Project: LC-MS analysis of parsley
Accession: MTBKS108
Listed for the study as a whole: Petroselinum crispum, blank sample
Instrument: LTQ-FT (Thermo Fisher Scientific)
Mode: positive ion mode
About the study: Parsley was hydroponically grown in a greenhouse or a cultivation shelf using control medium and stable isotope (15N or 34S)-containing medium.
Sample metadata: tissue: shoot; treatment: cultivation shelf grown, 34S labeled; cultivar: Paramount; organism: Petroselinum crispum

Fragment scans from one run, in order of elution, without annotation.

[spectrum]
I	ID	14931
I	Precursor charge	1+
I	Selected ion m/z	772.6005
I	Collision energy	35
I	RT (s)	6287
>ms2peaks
(753.6706,10000)
(754.4586,7407)
(736.6086,5508)
(636.1970,3948)
(387.2778,3882)
(697.9449,3320)
(575.5828,3235)
(639.4216,2971)
(755.5879,2947)
(713.9770,2834)
(709.4788,2764)
(582.5232,2639)
(669.4695,2629)
(593.1497,2507)
(556.0694,2423)
(513.6587,2306)
(311.3827,2303)
(641.9070,2163)
(249.0736,2068)
(521.5841,1971)
(498.3840,1960)
(298.9713,1906)

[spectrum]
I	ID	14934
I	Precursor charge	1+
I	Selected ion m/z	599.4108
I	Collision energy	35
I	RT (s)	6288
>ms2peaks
(507.4800,10000)
(581.4863,6509)
(221.2086,1838)
(563.5386,1266)
(233.1534,916)
(441.3683,842)
(281.2623,713)
(391.3190,648)
(377.3375,632)
(580.4448,573)
(493.4023,529)
(299.2155,502)
(373.2224,468)
(525.3769,434)
(419.2474,406)
(431.4667,385)
(207.0890,378)
(355.2327,352)
(203.1436,350)
(489.4489,349)
(237.0900,347)
(197.1365,341)

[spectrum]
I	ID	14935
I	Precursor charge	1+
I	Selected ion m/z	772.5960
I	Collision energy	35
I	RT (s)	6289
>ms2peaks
(753.5321,10000)
(754.5143,9414)
(593.7033,4460)
(490.9485,3516)
(616.6168,1868)
(712.8389,1770)
(450.5075,1757)
(575.5231,1757)
(744.7243,1720)
(339.3468,1643)
(487.7444,1627)
(517.5869,1528)
(608.5589,1527)
(736.1627,1418)
(507.6754,1414)
(324.3071,1412)
(436.2041,1410)
(686.5195,1299)
(337.3838,1295)
(719.8771,1295)
(386.9921,1294)
(294.2278,1259)

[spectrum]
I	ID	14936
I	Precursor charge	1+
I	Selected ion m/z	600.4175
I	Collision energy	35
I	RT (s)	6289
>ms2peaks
(583.5496,10000)
(582.4766,7583)
(508.4628,5020)
(509.5034,3638)
(352.2002,2502)
(221.1742,2373)
(521.3427,1368)
(353.4236,1254)
(222.2538,1226)
(313.2856,1210)
(520.4752,1202)
(237.2193,1080)
(375.3497,945)
(385.9489,928)
(507.4311,914)
(392.3303,889)
(581.8651,821)
(209.1380,757)
(585.6655,727)
(564.8727,707)
(532.2604,687)
(390.3844,672)

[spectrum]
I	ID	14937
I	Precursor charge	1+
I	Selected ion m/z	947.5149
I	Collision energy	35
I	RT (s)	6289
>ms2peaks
(669.3582,10000)
(697.4669,2634)
(785.5212,763)
(930.2872,607)
(886.6124,555)
(929.6690,527)
(912.1506,516)
(915.3483,452)
(928.7332,410)
(567.8315,330)
(814.6685,330)
(772.2390,309)
(667.9089,303)
(471.3759,302)

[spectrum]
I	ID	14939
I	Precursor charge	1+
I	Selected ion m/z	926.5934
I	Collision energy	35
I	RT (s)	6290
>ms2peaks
(647.1245,10000)
(791.8176,8708)
(867.8730,8409)
(631.0207,3008)
(654.0730,2882)
(602.4557,2844)
(611.3219,2549)
(780.3823,2424)
(764.4106,2268)
(781.3553,2089)
(295.2599,1924)
(278.2037,1918)
(907.8321,1918)
(595.8011,1914)
(587.4105,1754)
(828.3514,1754)
(579.1896,1586)
(488.7391,1585)
(811.5480,1580)
(812.4647,1580)
(890.0408,1415)
(792.4822,1408)

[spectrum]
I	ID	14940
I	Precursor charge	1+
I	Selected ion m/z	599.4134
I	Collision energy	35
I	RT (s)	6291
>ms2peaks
(507.4318,10000)
(581.4335,6421)
(221.1336,2332)
(563.5344,1533)
(377.3425,861)
(441.4587,703)
(373.3942,669)
(273.2000,665)
(207.1111,599)
(281.2836,584)
(209.2433,524)
(391.3913,511)
(415.4229,509)
(417.4221,473)
(413.2463,440)
(315.3488,439)
(493.5457,437)
(489.3727,422)
(225.1886,408)
(235.1535,407)
(401.3433,406)
(419.3176,390)

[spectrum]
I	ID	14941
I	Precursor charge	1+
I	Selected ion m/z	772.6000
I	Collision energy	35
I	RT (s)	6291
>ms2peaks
(313.2219,10000)
(753.8613,4634)
(593.5673,3931)
(708.4659,2725)
(636.0848,2223)
(599.3166,2087)
(528.4996,1893)
(476.2117,1812)
(461.9703,1721)
(754.8123,1627)
(629.5709,1532)
(494.3160,1498)
(520.4244,1458)
(688.4881,1450)
(740.2551,1406)
(661.4674,1405)
(322.2458,1321)
(559.9420,1316)
(446.2943,1310)
(691.4556,1267)
(639.9185,1224)
(725.7233,1223)

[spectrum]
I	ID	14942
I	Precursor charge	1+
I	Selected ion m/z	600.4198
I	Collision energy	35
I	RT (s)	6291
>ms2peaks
(582.8553,10000)
(583.5346,8569)
(508.4566,5845)
(509.4874,4756)
(521.5745,3838)
(221.0834,3076)
(520.5417,2178)
(237.2892,1799)
(565.4891,1627)
(325.0974,1512)
(442.3569,1121)
(249.2413,1096)
(299.3151,1079)
(369.3981,1003)
(313.2239,996)
(274.2462,992)
(295.3066,964)
(287.3229,930)
(179.0727,889)
(352.2654,865)
(365.2170,850)
(584.3663,810)

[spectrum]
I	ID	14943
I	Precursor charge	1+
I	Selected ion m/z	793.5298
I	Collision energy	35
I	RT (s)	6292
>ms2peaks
(734.7209,10000)
(775.5833,7793)
(774.6919,5928)
(511.4186,3865)
(756.7438,2886)
(735.5339,2820)
(761.5181,2512)
(469.4854,2141)
(747.8760,2139)
(725.4888,2014)
(733.8078,1466)
(636.2195,1438)
(680.6370,1390)
(346.8142,1343)
(657.4752,1216)
(562.5450,1213)
(640.4449,1177)
(564.3975,1143)
(743.6046,1142)
(443.5193,1107)
(509.7632,1069)
(459.2231,1068)

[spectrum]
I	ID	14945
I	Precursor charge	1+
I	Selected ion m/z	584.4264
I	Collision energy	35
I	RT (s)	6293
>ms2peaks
(492.4550,10000)
(566.4608,5508)
(354.1875,4539)
(565.4860,4277)
(491.6606,2395)
(474.4355,1588)
(221.1466,1257)
(461.3407,1243)
(289.3578,956)
(321.3557,926)
(445.5287,911)
(336.7652,887)
(303.2524,880)
(197.0586,822)
(235.2373,812)
(185.1408,803)
(167.0677,798)
(187.0818,790)
(548.7093,788)
(317.3306,777)
(223.1652,761)
(209.0768,732)

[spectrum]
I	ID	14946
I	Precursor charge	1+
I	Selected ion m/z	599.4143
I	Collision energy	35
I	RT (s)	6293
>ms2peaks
(507.4948,10000)
(581.5300,5913)
(221.1411,1565)
(563.5554,1541)
(377.3401,1301)
(580.8329,1221)
(441.3679,950)
(299.3277,700)
(365.3862,699)
(207.1114,696)
(389.4618,573)
(273.2028,530)
(391.4174,504)
(233.1778,498)
(489.5953,482)
(419.2950,467)
(281.1035,453)
(211.1096,449)
(195.1656,420)
(181.1507,412)
(287.1483,400)
(359.2725,387)

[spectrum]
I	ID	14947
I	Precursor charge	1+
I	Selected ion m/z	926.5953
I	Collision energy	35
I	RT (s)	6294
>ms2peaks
(791.6380,10000)
(908.5355,7476)
(793.0259,6945)
(881.0139,6926)
(868.8210,4948)
(795.8361,4882)
(867.8159,4410)
(786.8859,3875)
(424.3247,3845)
(454.3697,3601)
(671.7430,3343)
(457.5303,3341)
(659.5567,3338)
(647.5073,3074)
(778.7948,3065)
(570.8947,3007)
(521.8263,2804)
(615.7859,2804)
(643.6393,2803)
(865.5247,2537)
(774.5903,2271)
(620.8486,1735)

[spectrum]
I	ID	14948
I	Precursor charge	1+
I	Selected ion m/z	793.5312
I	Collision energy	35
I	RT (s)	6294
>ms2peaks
(734.7426,10000)
(774.7083,5850)
(757.5666,2057)
(640.4831,1951)
(691.5648,1595)
(621.4544,1592)
(725.6709,1592)
(511.5198,1556)
(775.6948,1521)
(733.8116,1492)
(613.5826,1453)
(749.5926,1354)
(309.2671,1353)
(281.2802,1318)
(761.1499,1313)
(433.3649,1145)
(539.6810,1113)
(729.6591,1109)
(642.4651,1074)
(513.2982,1072)
(641.6828,1006)
(730.6929,1006)

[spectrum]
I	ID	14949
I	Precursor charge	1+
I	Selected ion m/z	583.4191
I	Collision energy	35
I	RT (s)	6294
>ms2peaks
(565.4839,10000)
(564.6414,3833)
(491.3725,3096)
(509.3283,1418)
(547.3991,1085)
(349.3175,1005)
(235.0487,974)
(415.4305,933)
(375.3256,904)
(221.1581,823)
(273.1146,822)
(427.2407,739)
(277.1339,736)
(537.1835,709)
(552.3953,693)
(550.5756,656)
(445.3209,634)
(184.0975,630)
(323.2415,619)
(358.9327,581)
(209.1854,544)
(497.4791,534)

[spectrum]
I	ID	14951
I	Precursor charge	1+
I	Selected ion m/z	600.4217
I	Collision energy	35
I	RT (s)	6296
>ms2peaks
(507.4401,10000)
(581.4741,8750)
(582.5751,8442)
(508.3776,8247)
(352.3511,3906)
(221.1114,3445)
(520.4032,2878)
(564.0678,2491)
(391.3788,2382)
(325.3055,1797)
(237.2099,1342)
(247.1797,1298)
(299.2566,1288)
(376.9803,1245)
(441.4240,1234)
(365.2742,1174)
(392.2735,955)
(313.2976,909)
(401.4886,896)
(209.2267,880)
(315.0712,834)
(417.3216,797)

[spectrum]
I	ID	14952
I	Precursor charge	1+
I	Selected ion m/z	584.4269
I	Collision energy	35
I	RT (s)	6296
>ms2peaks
(492.4058,10000)
(566.4661,5962)
(565.4796,4202)
(354.3386,3489)
(491.7138,2966)
(221.0981,1694)
(474.3811,1559)
(233.1338,1527)
(209.2131,1497)
(277.3294,1344)
(183.1154,1287)
(336.2568,1255)
(321.3127,1175)
(335.2974,1142)
(567.4223,1140)
(187.1211,1090)
(547.5823,1057)
(273.2870,1027)
(445.2509,1020)
(239.0869,1007)
(199.1645,996)
(197.1572,949)

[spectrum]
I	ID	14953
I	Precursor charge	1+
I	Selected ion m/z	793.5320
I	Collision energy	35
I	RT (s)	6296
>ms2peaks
(774.9403,10000)
(734.6724,9648)
(613.7200,6694)
(281.2206,6562)
(749.5529,6484)
(743.4233,5674)
(725.5750,5449)
(735.6885,5308)
(511.4711,4785)
(683.6784,4429)
(255.1677,3984)
(641.5161,3691)
(483.4074,3308)
(719.5223,2734)
(499.3889,2654)
(282.1421,2437)
(728.8738,2368)
(495.5540,2141)
(726.8002,2141)
(529.4891,1997)
(515.2141,1990)
(539.4767,1924)

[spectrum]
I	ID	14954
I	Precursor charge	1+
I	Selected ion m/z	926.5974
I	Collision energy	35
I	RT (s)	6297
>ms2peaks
(791.4869,10000)
(646.4487,5210)
(819.7893,4873)
(867.7341,3660)
(882.4710,2646)
(792.7151,2510)
(898.3416,2454)
(863.9529,2040)
(647.4459,1974)
(321.9225,1971)
(648.5939,1971)
(667.7689,1837)
(762.3757,1696)
(461.5507,1694)
(821.9913,1566)
(734.7099,1564)
(909.0125,1533)
(690.3585,1429)
(556.5600,1294)
(511.4122,1290)
(845.2684,1159)

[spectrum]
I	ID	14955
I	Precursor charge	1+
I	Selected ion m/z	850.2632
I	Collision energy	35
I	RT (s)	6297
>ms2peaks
(831.3769,10000)
(811.4686,5680)
(718.9508,4926)
(800.7948,4761)
(525.4438,3938)
(813.7097,3286)
(538.3685,3279)
(557.6858,3045)
(543.1237,2953)
(443.6614,2551)
(739.6131,2551)
(793.9955,2551)
(789.9982,2387)
(372.1017,2225)
(822.8563,2168)
(723.7881,2055)
(772.2374,1895)
(832.3889,1893)
(611.7200,1892)
(751.4615,1891)
(532.9138,1791)
(251.1868,1730)

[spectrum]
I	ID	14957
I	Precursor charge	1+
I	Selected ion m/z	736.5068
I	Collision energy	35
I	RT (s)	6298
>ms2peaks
(557.5506,10000)
(717.6735,6035)
(539.5450,2056)
(718.8315,1704)
(704.4835,732)
(465.5201,604)
(583.2870,546)
(701.6223,518)
(309.3104,490)
(676.9670,468)
(476.9963,421)
(285.1873,408)
(644.5278,408)
(355.2145,404)
(523.4888,354)
(276.2475,341)
(497.5666,340)
(271.0088,340)
(675.9365,336)
(509.5620,333)
(397.2391,316)
(499.2729,312)

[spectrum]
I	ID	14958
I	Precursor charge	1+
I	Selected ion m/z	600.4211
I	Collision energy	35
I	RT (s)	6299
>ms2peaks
(507.4373,10000)
(582.4712,9219)
(581.4227,7051)
(508.4267,6318)
(520.4739,3518)
(221.0894,3406)
(352.2806,2218)
(564.5384,1976)
(391.3983,1581)
(365.2858,1227)
(237.1864,1157)
(325.3568,1126)
(209.1252,909)
(392.3434,903)
(563.4153,776)
(303.2725,746)
(299.2423,729)
(383.3757,712)
(543.4536,712)
(281.3159,643)
(364.3468,588)
(203.1541,583)

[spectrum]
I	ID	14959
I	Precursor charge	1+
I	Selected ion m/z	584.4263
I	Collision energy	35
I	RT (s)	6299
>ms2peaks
(492.4229,10000)
(565.4352,9116)
(566.3878,5181)
(354.2775,4822)
(491.5242,2389)
(185.0559,1735)
(415.4487,1442)
(474.1769,1403)
(235.2674,1393)
(187.0932,1265)
(567.2914,1222)
(223.1110,1204)
(548.4202,1172)
(427.3640,1172)
(345.2473,1088)
(303.3598,1064)
(321.3373,1050)
(336.2682,1033)
(225.1300,990)
(221.1371,922)
(211.2254,885)
(276.2061,874)

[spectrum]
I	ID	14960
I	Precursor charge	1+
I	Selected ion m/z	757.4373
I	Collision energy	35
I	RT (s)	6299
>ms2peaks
(507.3605,10000)
(738.8576,3657)
(739.6985,2761)
(512.3921,1346)
(697.5411,1346)
(698.7105,1323)
(381.3687,1072)
(689.8069,1063)
(679.6115,1051)
(712.9589,902)
(695.8802,801)
(505.7446,776)
(623.6804,756)
(575.1264,723)
(323.1696,675)
(721.0772,674)
(435.3826,673)
(491.1867,626)
(711.4163,583)
(483.4813,580)
(373.1887,579)
(296.3484,577)

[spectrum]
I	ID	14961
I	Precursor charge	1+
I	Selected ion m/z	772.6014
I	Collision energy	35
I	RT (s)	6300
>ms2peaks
(755.2474,10000)
(715.5991,8940)
(622.5649,6636)
(737.4522,3184)
(543.5956,2971)
(741.1380,2905)
(621.8255,2318)
(697.4944,2268)
(713.2924,1891)
(521.2357,1777)
(281.0786,1768)
(509.1779,1686)
(592.7387,1681)
(429.1912,1545)
(563.4202,1543)
(315.3287,1429)
(444.4656,1414)
(594.6519,1174)
(576.8174,1172)
(541.6827,1110)
(503.4169,1105)
(565.1169,1105)

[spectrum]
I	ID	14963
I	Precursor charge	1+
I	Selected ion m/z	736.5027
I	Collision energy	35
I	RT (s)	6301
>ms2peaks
(557.5474,10000)
(717.6113,2695)
(539.5331,1643)
(307.2541,735)
(718.6698,565)
(699.5853,392)
(305.2354,337)
(601.5305,318)

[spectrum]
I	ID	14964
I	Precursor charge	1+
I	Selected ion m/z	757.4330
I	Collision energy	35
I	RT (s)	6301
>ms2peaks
(507.3040,10000)
(739.6638,3823)
(738.4731,1656)
(707.8737,876)
(609.7733,870)
(415.3072,786)
(511.8579,576)
(682.2724,541)
(560.1990,512)
(697.8510,497)
(312.0645,496)
(741.3620,496)
(281.3095,436)
(534.2757,423)
(720.6727,407)
(397.0901,397)
(483.6512,396)
(689.1304,376)
(439.3425,350)
(271.1594,349)
(675.6965,347)
(525.3366,347)

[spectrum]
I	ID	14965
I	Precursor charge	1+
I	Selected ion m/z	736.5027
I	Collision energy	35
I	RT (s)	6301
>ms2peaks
(557.5489,10000)
(539.5308,1821)
(718.6588,1571)
(701.4757,1340)
(307.2870,1257)
(719.5318,1193)

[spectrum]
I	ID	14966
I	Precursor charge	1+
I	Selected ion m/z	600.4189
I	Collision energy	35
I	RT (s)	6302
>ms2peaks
(507.3428,10000)
(581.5352,8633)
(582.6057,7954)
(508.4227,7910)
(221.1458,4570)
(520.4028,2120)
(352.3696,1941)
(441.4147,1497)
(377.2844,1492)
(374.3777,1371)
(563.5068,1316)
(489.4235,1017)
(207.1329,1006)
(237.2386,984)
(391.4001,955)
(299.2289,859)
(525.4351,808)
(564.3972,802)
(315.2706,797)
(183.0980,735)
(325.3586,735)
(417.2805,714)

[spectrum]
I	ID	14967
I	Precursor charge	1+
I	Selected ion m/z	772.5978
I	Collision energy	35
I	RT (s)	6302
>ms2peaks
(755.1360,10000)
(715.6110,3230)
(727.7526,2117)
(427.4281,1893)
(701.5129,1862)
(756.0961,1837)
(659.6690,1793)
(729.4927,1595)
(639.8107,1572)
(541.5969,1569)
(737.4055,1545)
(313.1666,1511)
(573.2742,1411)
(710.4081,1316)
(462.7394,1270)
(735.8199,1246)
(744.9252,1081)
(472.8545,1061)
(713.7503,1016)
(623.4786,1003)
(673.7820,983)
(388.4696,983)
